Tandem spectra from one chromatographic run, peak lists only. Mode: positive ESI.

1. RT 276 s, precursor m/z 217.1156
215.0899:8937
201.1046:7231
177.0928:9142
158.0026:1914
155.0031:7656
145.0990:8084
136.0202:9571
131.0038:7656
126.9118:8508
107.8881:9999
87.8931:4042

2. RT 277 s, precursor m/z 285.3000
283.0795:7097
280.7109:8229
272.2281:6129
271.1852:6937
266.0976:6129
262.9745:8872
244.2379:5486
227.0592:9197
226.1487:7097
217.1143:6289
208.9423:7262
185.1339:9356
149.0152:9999
107.0900:5808

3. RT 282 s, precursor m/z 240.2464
221.7538:6413
221.1468:5847
201.2178:4149
179.0659:6413
165.0275:8490
160.9655:9999
159.0677:9622
149.9763:5847
147.1195:6227
131.0017:7736
127.1093:6790
124.9893:5847
121.0304:7359

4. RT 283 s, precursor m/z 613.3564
611.3471:7167
563.5497:8500
525.2674:7333
511.5674:8832
482.2123:7665
451.5064:9999
449.1966:6664
440.8979:6664
436.6590:7499
424.0898:9833
346.9737:9330
321.6886:9999
222.1571:7665
149.1321:6664

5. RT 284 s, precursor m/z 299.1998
297.2467:1776
292.9331:1672
281.3217:2090
281.1415:1880
258.2489:2578
257.2530:1672
240.2333:9999
232.0397:1811
195.1368:1880
166.7960:1951
163.0779:2125
128.9917:1986
123.1189:1776
116.0502:1880

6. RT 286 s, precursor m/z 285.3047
283.2606:9999
283.1370:4698
270.2163:6506
251.0578:5179
245.0831:9515
242.2395:4336
220.9693:4698
203.1077:4578
198.0522:4940
185.1503:5663
171.1776:4216
149.1004:5663
121.0063:5538
109.0760:4456

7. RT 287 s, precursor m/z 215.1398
186.0557:7743
174.0401:1612
173.0885:5644
166.9501:7094
153.1018:8066
125.1473:806
105.0582:9999
104.0136:5805

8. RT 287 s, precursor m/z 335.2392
333.2043:5512
328.8187:5383
326.1649:5641
291.1953:5383
288.1947:6153
288.1237:5512
284.9879:6024
281.2011:6153
256.2104:4616
245.0691:9999
129.0708:5000
126.9838:4616
123.0394:5512
92.9330:6410

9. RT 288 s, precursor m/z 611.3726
609.2925:4731
589.0291:5161
568.1691:5375
462.6644:6987
456.9853:5805
441.2863:7094
421.2179:4838
405.9107:5053
386.6848:6664
367.2044:5268
367.1281:4946
293.2395:5805
243.1447:9999
139.0775:6342

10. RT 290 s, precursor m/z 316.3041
314.3427:9189
314.2723:9354
313.6588:9999
297.7506:7579
297.2049:7254
273.9345:6934
245.0718:7899
241.1287:8544
189.9761:7094
186.9103:8224
163.1640:7094
163.1208:8384
102.0523:9029
89.9420:6934

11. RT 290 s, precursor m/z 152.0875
150.1272:6059
132.0878:1515
127.0957:4091
120.0559:7880
113.9631:5000
111.0254:9999
110.0694:6967
109.9254:5151
109.0634:2575
108.0724:1666

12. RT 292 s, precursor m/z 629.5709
627.3498:9999
613.5220:5727
595.4716:4478
579.5452:4270
577.4756:4687
568.6466:4478
520.1296:4582
516.2523:5000
434.5188:4374
339.2693:5104
311.2737:4374
240.9708:4478
164.0801:4270
135.0056:4270

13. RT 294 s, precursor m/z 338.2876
294.2099:5082
276.0953:5873
269.0294:5556
263.2321:5082
248.9899:7143
248.9051:5716
229.0114:7938
214.1160:4921
179.1292:6668
158.9718:6034
147.9577:6825
147.0780:5082
139.9866:7303
124.9778:9999

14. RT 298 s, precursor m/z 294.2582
292.1289:5289
279.2021:4039
278.2255:3560
277.2009:3752
272.8813:4328
259.1771:3655
240.1468:5289
221.1095:4136
189.0527:3847
160.1348:9999
157.0161:3463
143.1234:3944
142.1198:4328
115.9641:3655

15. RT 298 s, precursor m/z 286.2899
284.1415:7997
268.2625:9999
263.0515:7714
249.2099:8857
248.7766:8857
244.9469:6430
218.8648:5859
217.1168:6430
207.9020:6142
196.0573:6284
193.0267:9428
183.0359:6855
173.1508:7714
109.1006:6284

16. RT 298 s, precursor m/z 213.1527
204.9941:9999
195.1223:6183
193.9982:6726
184.0900:3091
183.1490:4183
183.0871:8366
128.9710:5816
106.0894:6909
100.9536:8726

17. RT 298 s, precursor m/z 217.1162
215.2576:5711
215.1335:7426
215.0926:6711
215.0488:4569
201.0902:5000
195.9626:5284
184.0954:9999
181.9929:2855
177.0052:4284
175.9400:5568
174.9937:4284
133.1003:6568
130.9991:4426
119.0896:7142

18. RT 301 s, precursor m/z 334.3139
332.3165:9999
319.1483:7249
316.2861:7686
307.1175:5507
303.2556:6089
298.9053:8990
295.1639:5507
293.9448:5073
271.2833:4495
224.1123:6960
223.1007:7249
206.1615:4347
181.1592:6233
102.0925:6960

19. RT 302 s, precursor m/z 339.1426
337.2715:9999
337.2313:5935
337.1948:6105
337.0961:5426
328.6630:8306
314.2193:5256
313.3100:6105
307.3197:5256
253.1299:7628
253.1046:6105
249.1756:8306
239.1244:8137
193.8987:4577
147.1169:7628

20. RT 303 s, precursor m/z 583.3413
556.9829:7690
526.9730:7690
518.7288:8460
512.9667:8078
509.2645:8269
479.2924:7690
450.2926:8651
428.1017:7499
422.2060:7882
396.2096:9038
341.1194:8651
333.1186:7690
213.8136:9999
172.1079:8078

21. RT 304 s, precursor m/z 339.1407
337.2353:5869
337.0819:6663
299.0880:6348
297.1194:8251
291.8780:4760
288.9415:8571
279.2028:6823
278.9468:4600
272.0214:6348
229.2081:7932
211.0984:9999
204.9521:4600
149.1440:6348
114.0906:5554

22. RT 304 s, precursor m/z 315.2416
313.3350:5931
280.2577:4576
263.1553:9999
238.2240:5931
232.0910:5593
230.1127:8303
186.0719:6779
177.0559:7455
172.1055:6779
171.9045:3558
171.1410:8641
171.1020:6607
168.1348:2203
166.9294:6607

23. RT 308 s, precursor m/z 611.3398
609.3512:6717
609.3063:7703
545.2916:6717
529.8370:9999
523.5444:9339
406.9494:7210
400.8551:6554
389.1575:7703
360.1803:9664
329.1434:6880
300.0661:6717
208.1091:8358
189.0094:6554
111.1157:7703

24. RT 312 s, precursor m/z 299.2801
297.1808:4272
291.7484:4272
281.2408:3674
279.1957:3589
275.1642:3418
270.7918:3759
258.2523:3503
257.2437:9999
239.2413:3332
197.7914:3589
195.1363:3161
194.9001:3930
193.8931:3589
153.1630:3418

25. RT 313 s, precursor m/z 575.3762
557.3279:5346
539.3240:5493
455.2762:2573
415.2325:4753
403.6721:3020
387.2350:9999
382.9331:2773
369.2241:3564
306.1315:3415
245.1363:4355
229.1446:2822
227.1305:3464
227.0710:3117
153.0921:2573

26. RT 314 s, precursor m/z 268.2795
266.1688:8459
255.1315:9807
251.2088:7497
236.9356:8076
210.9632:8076
202.1443:5574
186.0771:8267
179.0627:7693
169.0544:7114
156.9614:6536
156.8767:7884
139.0538:9999
135.0034:8651
103.0437:6727

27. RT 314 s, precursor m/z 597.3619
595.3477:9999
590.1757:7861
583.3315:6785
500.1989:7861
475.2108:8571
433.9927:7502
433.1641:6427
419.1289:6785
408.9142:7144
405.2168:7681
348.9884:8034
333.0750:7144
227.0561:7502
97.1007:8034

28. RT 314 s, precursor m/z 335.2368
333.2048:9999
333.1584:4711
333.1077:4326
332.3238:4423
312.1734:4423
291.9253:3269
279.0728:4135
275.1280:4904
263.0066:3942
235.8526:2885
199.2410:2885
192.9247:4038
134.9387:2981
132.9055:3845

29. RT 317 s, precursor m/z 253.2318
251.1716:4482
250.0090:1034
236.2136:2759
231.1341:4052
227.9537:3447
223.1277:3188
197.1486:3447
193.1211:4311
191.1821:2585
146.0595:5605
142.9691:3535
141.0933:9999
127.0532:4741
125.1072:3794

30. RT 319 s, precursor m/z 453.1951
451.2644:9999
436.2922:5236
435.3243:5593
412.1313:5356
396.9639:5952
388.2430:6189
369.1165:5236
364.4484:5356
347.0545:6545
323.2171:4643
306.0027:4643
247.0193:5119
246.0165:7141
230.1337:4284

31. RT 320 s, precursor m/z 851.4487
818.3379:1172
808.0110:1077
773.5284:1411
730.0667:1363
661.4116:1172
527.3340:1363
441.0849:1124
440.2036:1148
439.1960:2057
438.2015:2607
437.1942:9999
421.3560:1053
302.1512:1100
267.1338:1077

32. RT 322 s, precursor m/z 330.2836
311.2952:6710
306.2533:7087
280.0477:5949
277.0257:8100
270.2430:8987
270.0655:5949
268.2629:9999
262.1425:6327
161.9918:5823
135.0080:5823
134.0434:7213
113.9673:6327
111.0862:6962
107.9669:6201

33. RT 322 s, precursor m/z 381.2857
379.2025:6885
375.0812:7209
363.1542:9999
362.2410:7047
359.1535:7866
358.1737:7209
353.9011:7375
325.1482:8685
273.7501:7537
252.1653:7375
245.1590:7047
163.1157:8194
109.1049:6718
97.0674:6885

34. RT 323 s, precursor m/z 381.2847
379.6927:5440
379.2487:9999
379.2005:5881
322.9311:6175
321.0744:8236
306.8492:7795
250.1095:8089
239.1584:6175
227.1221:5440
208.8559:6028
194.1510:5881
183.9607:8383
173.9506:6469
154.0855:5587

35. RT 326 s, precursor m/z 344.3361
342.3617:6635
326.3011:9999
310.3478:5219
309.2942:3715
301.1558:4868
297.9873:4336
297.1498:4248
292.0237:4160
261.1092:4868
251.1298:4602
248.1024:3715
239.2566:4069
225.2187:4336
206.0900:4336

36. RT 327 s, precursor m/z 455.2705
413.3924:9999
390.9763:7027
389.9108:6249
383.0146:6561
378.3791:6716
366.9633:7966
351.1699:7499
324.2623:5933
295.2184:5933
267.1922:6561
262.0908:6405
155.0898:6872
129.0863:6872
105.0713:6094

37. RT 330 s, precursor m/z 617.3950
615.3865:4753
606.7934:6928
599.3441:9999
543.3267:4455
535.4890:4455
470.7790:5248
429.2795:4851
413.2425:4555
411.2629:4355
393.2575:5048
351.1996:5048
255.1821:4455
241.1433:5444
143.1068:4157

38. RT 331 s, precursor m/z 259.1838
257.2458:6606
257.1725:6606
257.1278:5000
257.0992:9466
237.9809:7318
217.9855:7318
175.1464:9999
130.0897:7676

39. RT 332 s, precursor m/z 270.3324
266.9418:7591
254.2548:8885
253.2279:8700
247.2444:6111
238.1253:5925
224.8426:4257
201.0339:7034
183.1168:7220
179.9827:9999
150.0077:7405
137.0921:5740
135.0178:6663
131.9002:4257
87.8651:9442

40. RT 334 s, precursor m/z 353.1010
351.2678:3393
351.2110:9999
349.3192:4018
337.2532:3571
316.2294:3571
307.2011:3659
291.0861:4553
279.9876:6874
278.9531:3750
235.1747:4821
221.2233:3393
216.8766:2946
121.1024:4018
105.0734:3571

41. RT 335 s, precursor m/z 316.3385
298.6886:6753
296.2999:9999
266.0421:5749
264.3022:6753
258.0222:6503
245.2289:5749
244.7634:6253
219.9526:8126
205.2511:7003
175.0202:5749
165.1269:7003
149.0588:5999
105.0326:6376
92.0583:6126

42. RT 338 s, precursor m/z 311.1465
309.1308:6345
301.3286:6506
299.8830:5237
296.2896:5871
268.9841:6980
258.8667:6980
249.1379:6345
227.0560:5711
211.8600:7461
195.0391:9999
174.9913:6663
142.9388:6188
135.0057:5871
107.0858:6823

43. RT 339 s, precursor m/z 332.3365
330.3065:6441
319.7423:7796
317.2317:9999
292.0103:6101
289.1476:7116
275.1610:5421
274.9168:9319
269.2682:6609
258.2781:6949
242.1711:8472
215.0987:5253
212.9156:6101
128.0621:7964
105.0326:6609

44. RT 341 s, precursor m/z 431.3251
429.3707:6668
411.2271:6471
405.2088:9018
394.1660:8429
393.2540:9999
383.2291:7256
356.1769:8036
332.2222:9214
306.9641:6864
303.8172:6471
299.1600:8429
293.1641:6471
195.1253:9803
130.9992:9018

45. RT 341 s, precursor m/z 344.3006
327.1353:3334
319.1661:1141
315.3279:1842
307.2779:3771
305.3730:3070
285.1924:3157
282.2898:4826
256.2101:1755
255.2316:9999
253.2186:2193
245.9947:4122
202.8749:2895
189.9952:2982
115.0682:4212

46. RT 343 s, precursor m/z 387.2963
385.3509:9286
385.2894:9106
385.2778:6786
385.2687:7143
385.2142:7143
357.2215:6606
344.1321:6249
329.2873:9999
274.8540:8036
268.1624:6430
267.0882:6249
238.9428:8212
147.0975:7499
100.0740:7680

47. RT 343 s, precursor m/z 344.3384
342.3670:9999
328.2085:5578
326.3044:3604
324.2266:5230
255.2402:5230
255.2201:4300
245.0748:4067
241.9268:4418
235.2052:4300
219.2419:5578
195.2225:5929
165.0859:6623
155.1047:3137
152.9046:4881

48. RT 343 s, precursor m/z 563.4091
561.3066:7322
554.7355:7854
494.2972:9999
479.0918:6249
419.2426:7499
413.2588:6604
392.2639:6604
383.2054:7322
371.1490:6427
357.2702:7322
303.1618:7499
267.1563:6072
201.1524:7499
143.1092:7499

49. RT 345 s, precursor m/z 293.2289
291.2069:2311
278.2159:1394
274.2244:1633
251.0953:1992
250.1503:1593
248.1747:2032
238.0518:2151
223.1304:1554
177.1272:1753
161.9311:1992
161.1425:1793
160.1346:9999
151.1124:2191
85.9160:1793

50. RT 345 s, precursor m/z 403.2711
401.3481:8649
396.7142:7498
391.9451:7689
387.2126:9999
385.6519:9231
385.1948:7498
360.1422:6346
337.1656:8649
324.1228:9615
319.1199:9807
199.1736:9615
171.1070:7114
168.9535:9040
159.9697:6154

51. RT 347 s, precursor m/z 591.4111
589.4030:4060
589.3327:9999
570.3525:4951
563.3411:4355
557.1244:4257
545.7050:4157
470.9051:5146
458.3513:4355
401.9353:4257
387.2269:4951
378.2442:4653
232.1061:5048
227.1342:5444
97.0636:5048

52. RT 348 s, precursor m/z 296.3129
294.2481:7524
294.2077:3540
281.2212:3982
279.2226:3982
278.0137:3806
275.2602:3806
257.2480:9999
255.2747:4336
210.1260:5488
204.9748:3894
193.1238:3806
161.1451:5043
160.1334:6816
150.0591:3715

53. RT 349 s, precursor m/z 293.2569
291.2221:2815
273.2073:1795
269.0203:2330
197.9960:2087
181.0710:2622
170.8543:1748
161.9261:1601
161.1345:2232
160.1339:9999
158.1178:2087
141.1145:1505
133.0638:1650
114.1289:1990
112.1205:2524

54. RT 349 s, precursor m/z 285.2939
272.1001:8179
266.2923:8547
250.1410:8547
243.1382:8002
229.2502:7273
217.1054:6911
201.1865:7634
193.9986:7273
184.0849:9999
164.9506:8908
157.9978:8002
135.0035:6547
131.0038:9092
99.0773:7089

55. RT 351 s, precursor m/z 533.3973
531.7939:8337
531.3730:9999
531.2865:7667
530.3403:9503
512.1334:8002
507.1070:9838
469.9379:7667
455.1870:7166
438.2311:9999
391.7520:6836
309.1888:9999
307.8816:7001
274.1881:7001
262.7453:6836

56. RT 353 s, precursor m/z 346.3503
344.2030:5871
325.7906:4124
323.2385:793
318.8177:3968
313.9407:6663
305.1086:9999
298.7711:5076
289.1542:4602
288.1063:7614
222.9966:5711
211.1279:6506
100.9957:6028
98.9743:7614

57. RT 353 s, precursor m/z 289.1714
287.2007:2969
273.2240:4653
271.1785:2969
250.8716:6335
233.0903:9999
209.9414:4355
206.0359:2771
177.0796:4554
160.1308:4653
158.1128:4849
144.1109:4257
130.0785:3861
127.0127:4453
124.9425:3265

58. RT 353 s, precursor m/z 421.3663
419.3409:8271
419.2675:6731
419.2390:6923
411.1908:8654
345.1740:8459
339.2076:6153
331.8996:6540
318.2852:7501
299.0981:7310
296.1905:7888
261.0195:7693
253.0097:6153
237.0950:5961
126.0515:9999

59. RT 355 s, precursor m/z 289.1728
287.2051:4040
287.0736:3737
273.2219:8485
242.9859:3940
233.0905:9999
224.9918:3737
209.1865:4848
195.0835:4443
175.9770:3737
175.8741:4443
166.1332:4646
161.0560:5253
150.9572:5151
140.0998:4646

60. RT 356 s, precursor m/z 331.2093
326.1891:4473
308.1606:3334
293.2114:4035
290.9941:4123
289.1529:9999
278.2222:5261
259.0073:3858
246.8971:3947
227.1247:3685
212.1147:3947
177.0396:3597
154.0285:3420
141.9973:3770
84.1014:3597

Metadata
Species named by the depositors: Homo sapiens
Acquired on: maXis
Title: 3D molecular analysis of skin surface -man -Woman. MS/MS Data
